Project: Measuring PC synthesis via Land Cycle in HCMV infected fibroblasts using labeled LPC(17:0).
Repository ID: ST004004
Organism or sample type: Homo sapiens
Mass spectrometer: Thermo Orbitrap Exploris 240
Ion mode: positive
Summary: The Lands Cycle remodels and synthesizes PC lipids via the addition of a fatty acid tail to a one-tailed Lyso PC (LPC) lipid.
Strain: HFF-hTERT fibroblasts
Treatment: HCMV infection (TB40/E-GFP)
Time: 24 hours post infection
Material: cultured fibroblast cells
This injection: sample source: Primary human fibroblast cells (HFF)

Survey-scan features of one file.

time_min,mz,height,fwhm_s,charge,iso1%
6.99,728.5200,3.7e5,14,1,44
6.99,693.6133,3.0e5,11,1,38
6.99,530.4203,2.6e5,10,1,33
6.99,1066.7242,9.7e4,4,-,-
7.00,240.2685,4.4e5,3,-,-
7.00,711.5687,3.3e5,11,-,-
7.00,678.5857,2.2e5,7,-,-
7.00,990.6989,1.8e5,4,1,63
7.00,795.5591,1.5e5,5,-,-
7.00,1001.5302,1.5e5,4,1,61
7.00,949.5165,6.7e4,3,-,-
7.02,558.4852,3.4e5,4,1,35
7.02,810.5238,2.4e5,15,-,-
7.02,820.5066,2.3e5,9,1,51
7.02,909.5423,2.0e5,5,1,56
7.02,832.5066,1.1e5,24,-,-
7.03,768.5525,5.4e5,9,-,-
7.03,1194.8169,4.1e5,6,1,86
7.03,1466.9087,3.8e5,4,1,66
7.03,662.4999,2.8e5,10,1,42
7.03,534.5242,2.8e5,5,1,43
7.03,1488.8912,1.9e5,4,-,-
7.03,834.5844,1.6e5,12,-,-
7.03,500.4823,1.3e5,4,-,-
7.03,377.1958,7.3e4,23,-,-
7.04,677.5820,5.0e5,8,-,-
7.04,1259.7953,2.5e5,3,1,91
7.04,579.5342,2.3e5,5,-,-
7.04,767.5578,1.7e5,6,-,-
7.04,736.5841,1.7e5,8,-,-
7.04,489.4152,1.6e5,10,-,-
7.04,748.6440,1.4e5,5,-,-
7.04,1483.9364,1.4e5,5,-,-
7.04,464.2641,1.4e5,11,-,-
7.04,830.5684,1.3e5,9,-,-
7.04,774.5267,1.0e5,10,-,-
7.04,544.4571,1.0e5,6,-,-
7.04,258.2701,9.7e4,12,-,-
7.04,462.2656,9.0e4,25,-,-
7.04,702.3995,8.3e4,6,-,-
